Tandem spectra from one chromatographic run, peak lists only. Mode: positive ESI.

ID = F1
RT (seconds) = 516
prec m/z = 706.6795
59.0633=6
184.0731=1
266.2950=1
267.2819=1
311.2682=1
333.2808=3
339.2916=2
367.3354=2
385.3458=11
407.3159=1
409.3418=1
589.6063=2
606.6173=1
607.6182=9
629.5349=2
630.6260=1
648.6226=1
671.5710=2
688.6725=1
689.5678=4
706.6801=100
$$$$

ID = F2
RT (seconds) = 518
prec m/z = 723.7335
88.1137=41
264.2680=9
600.6086=4
618.6184=46
624.6277=4
636.6284=20
723.7322=100
$$$$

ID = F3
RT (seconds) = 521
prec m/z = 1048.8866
413.2648=11
658.6088=100
1048.8779=96
$$$$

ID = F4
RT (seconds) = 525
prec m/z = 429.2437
88.1146=18
102.1283=7
135.1142=7
137.0943=6
149.0951=9
159.1175=5
163.1108=22
165.0911=98
177.0888=8
177.1217=6
187.1096=7
191.1062=20
205.1225=20
215.1395=5
219.1408=13
233.1556=9
275.1974=4
279.2647=4
285.2305=4
289.2203=4
303.2328=5
345.2888=5
373.3152=5
401.3447=13
411.3718=7
414.3460=5
429.2375=100
$$$$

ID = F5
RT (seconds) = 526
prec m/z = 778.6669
100.1134=3
221.0481=13
461.2952=4
473.3319=18
725.6088=8
743.6193=67
760.6454=3
761.6226=9
778.6573=100
$$$$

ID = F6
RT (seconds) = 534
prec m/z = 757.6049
184.0726=4
672.6257=100
695.6132=7
757.5979=77
$$$$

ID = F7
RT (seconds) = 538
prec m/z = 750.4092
709.3788=100
750.4069=17
$$$$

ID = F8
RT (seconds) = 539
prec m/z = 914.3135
100.1122=13
597.4771=7
597.5043=7
599.4988=12
686.6492=14
832.5885=7
854.5933=8
854.6086=6
878.5011=4
878.7363=9
879.7415=89
897.7094=4
914.3135=100
$$$$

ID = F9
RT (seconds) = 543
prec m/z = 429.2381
88.1137=15
89.1156=3
100.1104=3
101.1135=3
102.1287=13
103.1316=4
137.0944=3
149.0957=7
151.1517=2
163.1115=10
165.0899=34
177.0882=3
187.1466=2
191.1007=2
205.1192=5
219.1364=2
247.1693=2
303.2257=2
327.0031=2
332.8777=4
342.2138=5
345.2780=2
368.9594=3
369.2061=2
383.3218=4
387.2275=2
411.3566=6
429.2401=100
$$$$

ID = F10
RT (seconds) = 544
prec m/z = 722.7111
59.0633=9
264.2683=1
268.2996=1
605.6407=2
607.5662=3
622.6479=3
623.6526=14
646.6479=3
722.7133=100
$$$$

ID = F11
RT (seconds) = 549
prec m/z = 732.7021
88.1128=14
184.0730=2
547.3339=1
645.5985=1
696.5824=1
697.6070=1
732.6977=100
$$$$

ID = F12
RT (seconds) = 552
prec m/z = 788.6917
100.1128=17
184.0724=100
185.0760=11
369.3445=4
575.4932=5
603.5377=7
680.6261=6
687.5657=6
770.7314=15
771.5630=5
771.6272=5
$$$$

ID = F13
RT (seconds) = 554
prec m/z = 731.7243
74.0985=18
102.1278=1
184.0741=8
264.2621=1
265.2649=1
337.2495=1
475.4687=1
632.6346=1
640.5965=1
640.6444=1
671.5985=1
671.6358=2
696.5944=1
713.6082=2
713.6805=1
713.7133=1
731.7252=100
$$$$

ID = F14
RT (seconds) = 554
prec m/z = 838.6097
419.2433=10
761.5029=15
773.5426=10
778.5883=100
791.5519=9
$$$$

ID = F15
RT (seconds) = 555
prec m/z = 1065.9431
149.0218=11
261.1500=5
279.1586=5
391.2857=100
640.6293=70
675.6603=25
1048.8468=9
1048.8872=7
$$$$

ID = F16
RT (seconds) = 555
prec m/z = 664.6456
88.1121=1
252.2634=1
264.2690=1
278.2882=1
282.2747=1
367.3391=1
369.3541=9
440.2150=1
496.2698=1
552.3135=1
552.3333=2
563.4135=1
577.4156=2
608.3908=2
629.5100=1
629.5441=5
646.5538=1
646.6530=6
647.4232=1
647.5677=3
647.6093=1
647.6675=1
664.6473=100
$$$$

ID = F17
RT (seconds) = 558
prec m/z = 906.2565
207.0334=1
221.0844=3
281.0494=3
295.1030=1
341.0187=4
355.0702=11
415.0368=1
429.0884=16
503.1062=2
889.2317=1
906.2572=100
$$$$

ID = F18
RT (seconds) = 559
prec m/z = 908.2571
221.0827=2
281.0524=2
341.0172=2
342.0191=1
343.0133=1
355.0703=5
356.0725=3
357.0704=3
429.0891=6
430.0883=4
431.0867=6
597.4863=18
599.5032=19
611.4700=2
613.4750=1
891.2261=1
891.7044=8
908.2550=100
$$$$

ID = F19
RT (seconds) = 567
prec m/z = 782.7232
88.1125=13
184.0728=100
551.4997=8
599.5009=11
723.4858=18
747.6135=9
747.6440=8
$$$$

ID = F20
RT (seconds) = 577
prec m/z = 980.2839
207.0354=1
221.0827=2
281.0529=7
291.2371=2
341.0133=2
347.2674=2
355.0660=6
415.0396=1
429.0903=9
503.1114=7
577.1382=1
655.4897=1
895.6130=2
898.6934=2
963.2528=2
963.7274=30
980.2746=100
$$$$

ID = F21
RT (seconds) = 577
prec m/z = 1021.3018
59.0634=3
821.6579=2
837.7823=1
986.7313=1
1021.2985=100
$$$$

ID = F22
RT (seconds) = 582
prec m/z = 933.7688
59.0628=5
359.1453=1
848.6791=20
873.6957=1
898.7151=1
916.7190=2
930.7829=1
933.7595=100
$$$$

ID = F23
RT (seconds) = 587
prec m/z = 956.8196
88.1132=2
100.1141=2
871.6754=2
874.6937=36
898.7009=5
956.8197=100
$$$$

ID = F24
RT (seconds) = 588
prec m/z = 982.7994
88.1134=24
897.7003=34
900.7117=100
924.7174=27
965.7347=21
$$$$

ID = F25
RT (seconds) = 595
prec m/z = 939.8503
88.1133=27
100.1138=8
578.5251=5
600.5063=5
603.5447=5
604.5349=10
618.5140=6
624.5060=8
625.5190=12
626.5211=20
627.5363=43
628.5375=100
904.7610=6
922.7548=42
$$$$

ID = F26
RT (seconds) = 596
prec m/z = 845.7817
261.2231=5
263.2381=4
545.4574=15
546.4612=27
547.4724=53
548.4747=73
549.4881=23
550.4923=39
571.4736=15
572.4765=31
573.4886=28
574.4912=51
575.5041=8
576.5071=18
599.5043=32
600.5070=100
601.5205=8
602.5226=19
810.7068=11
828.7161=61
$$$$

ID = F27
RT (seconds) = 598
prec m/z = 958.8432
88.1136=6
875.7022=2
876.7130=45
900.7097=2
958.8361=100
$$$$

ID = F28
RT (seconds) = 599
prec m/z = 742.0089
576.8517=1
577.8513=23
659.9288=12
742.0078=100
$$$$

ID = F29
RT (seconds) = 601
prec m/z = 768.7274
467.4126=9
495.4417=100
523.4730=59
551.5045=40
$$$$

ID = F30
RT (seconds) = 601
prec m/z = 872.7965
243.2117=5
244.2145=4
261.2220=9
262.2253=7
263.2347=5
313.2743=6
314.2774=5
337.2753=4
338.2782=7
339.2857=4
572.4758=12
573.4854=31
574.4924=57
575.4986=90
576.5073=87
577.5106=91
578.5244=7
579.5264=8
597.4878=15
598.4925=54
599.4965=74
600.5087=24
601.5118=31
602.5234=6
603.5266=9
837.7236=16
855.7345=100
869.9716=6
$$$$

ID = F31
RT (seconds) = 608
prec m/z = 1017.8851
88.0791=7
88.1123=51
89.1137=5
100.1139=9
163.1293=10
189.1006=9
549.4975=10
573.4860=11
575.5132=15
576.5083=10
627.5371=5
703.4433=6
851.7220=8
853.6862=23
853.7313=6
877.6876=7
877.7183=12
877.7341=7
940.6580=22
940.6876=9
957.6896=43
957.7167=15
957.7449=7
957.7930=9
958.6580=9
1000.6978=100
$$$$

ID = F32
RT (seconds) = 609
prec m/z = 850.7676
548.4684=1
549.4795=3
550.4869=7
551.4924=9
552.4968=10
553.5018=6
554.5147=2
555.5135=1
574.4853=1
575.4928=7
576.4990=10
577.5075=11
578.5100=8
579.5154=6
580.5250=1
581.5263=1
602.5247=1
603.5197=1
604.5275=4
605.5313=4
607.5480=1
799.6292=2
815.6729=2
815.7292=1
833.6539=1
833.7388=4
848.0080=1
850.7661=100
$$$$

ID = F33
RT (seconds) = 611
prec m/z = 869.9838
88.1119=14
265.2654=43
587.5780=9
587.5986=9
588.5815=14
589.5983=100
601.5121=28
770.7398=10
782.5763=84
855.7658=11
$$$$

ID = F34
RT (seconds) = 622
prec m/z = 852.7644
219.2029=7
237.2315=6
296.0601=6
551.4926=33
551.5120=6
552.4994=53
553.4816=11
553.5117=51
553.7470=5
554.5113=51
555.4962=5
555.5188=12
555.5360=7
575.5118=12
576.5027=34
577.5065=62
578.5110=100
579.4944=26
579.5183=74
580.5334=23
581.5319=22
605.5378=10
765.6097=17
801.6160=15
817.6715=7
$$$$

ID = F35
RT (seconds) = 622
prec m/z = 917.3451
611.8802=23
612.8845=100
613.8914=77
614.8961=15
917.3448=95
$$$$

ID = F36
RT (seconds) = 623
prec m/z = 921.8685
102.1286=13
612.8832=10
613.8932=23
614.8942=50
615.8999=76
616.9011=76
617.8982=14
921.8630=100
$$$$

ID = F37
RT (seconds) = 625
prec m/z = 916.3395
610.8716=7
611.8793=59
612.8862=52
613.8911=22
614.8942=3
916.3384=100
$$$$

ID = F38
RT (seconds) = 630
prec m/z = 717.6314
161.1322=5
175.1456=7
184.0726=26
203.1814=4
297.2557=6
298.2636=8
369.3511=58
370.3565=39
371.3557=28
372.3596=5
372.3769=9
395.3672=48
396.3711=100
397.3808=22
398.3861=30
602.5183=10
699.5485=5
700.6334=8
$$$$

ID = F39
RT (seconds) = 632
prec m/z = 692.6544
369.3511=44
370.3547=100
371.3585=65
$$$$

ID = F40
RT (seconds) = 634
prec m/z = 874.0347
239.2411=9
261.2228=5
263.2466=7
265.2710=26
337.2713=8
393.3922=12
573.4767=33
574.4771=11
574.4991=7
574.5788=21
575.4996=100
576.4915=11
576.5168=88
576.6001=11
577.5278=45
599.5060=68
600.5050=74
601.5181=34
602.4993=11
602.5253=7
603.5200=14
616.6292=11
838.7133=4
856.7284=21
856.7638=88
856.8181=34
856.8550=30
$$$$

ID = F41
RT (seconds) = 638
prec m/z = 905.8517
575.5024=8
576.5057=15
601.5159=4
602.5195=19
603.5267=48
604.5343=79
605.5410=100
606.5453=91
607.5562=37
608.5611=36
631.5591=9
632.5640=14
888.7972=17
$$$$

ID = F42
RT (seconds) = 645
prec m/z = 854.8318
551.5035=17
552.5078=50
553.5106=52
579.5342=25
580.5386=85
581.5417=100
$$$$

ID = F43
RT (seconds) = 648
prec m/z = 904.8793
265.2530=5
575.5027=5
577.5180=22
603.5320=81
605.5475=100
607.5606=29
631.5644=27
887.8052=15
901.9434=5
$$$$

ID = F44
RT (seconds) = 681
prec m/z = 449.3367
59.0626=51
102.1288=2
350.3423=8
449.3405=100
$$$$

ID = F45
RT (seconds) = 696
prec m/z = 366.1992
88.1133=62
201.0458=10
279.0932=100
366.1993=34
$$$$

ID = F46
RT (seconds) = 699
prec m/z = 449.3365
59.0635=52
102.1288=3
350.3417=7
449.3399=100
$$$$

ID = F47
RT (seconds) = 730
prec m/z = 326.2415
88.1135=100
89.1178=7
102.1283=5
197.1404=5
239.1487=10
265.9582=8
265.9964=7
266.1495=6
309.1737=4
309.2296=15
326.2442=74
$$$$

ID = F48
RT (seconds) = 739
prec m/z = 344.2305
88.1128=10
98.9845=12
174.9921=10
215.0245=6
251.0002=12
327.0081=30
327.0783=100
327.2018=16
344.2303=17
$$$$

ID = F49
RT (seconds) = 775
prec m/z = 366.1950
88.1135=58
201.0469=11
279.0939=100
366.2002=32
$$$$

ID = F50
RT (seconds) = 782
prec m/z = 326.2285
88.1130=100
89.1166=6
102.1285=5
239.1526=10
265.9568=6
265.9960=4
309.2293=15
$$$$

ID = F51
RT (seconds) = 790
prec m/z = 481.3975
88.1132=62
89.1167=29
90.1204=5
102.1294=3
257.0042=3
373.9737=3
394.2050=3
413.2661=26
421.2292=6
421.2919=3
481.3974=100
$$$$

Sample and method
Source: Homo sapiens
Study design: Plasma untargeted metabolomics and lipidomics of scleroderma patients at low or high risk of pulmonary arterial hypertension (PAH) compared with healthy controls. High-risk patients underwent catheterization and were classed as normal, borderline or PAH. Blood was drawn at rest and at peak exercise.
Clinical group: scleroderma with PAH
Treatment: rest
Method: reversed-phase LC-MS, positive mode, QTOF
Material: plasma
Study: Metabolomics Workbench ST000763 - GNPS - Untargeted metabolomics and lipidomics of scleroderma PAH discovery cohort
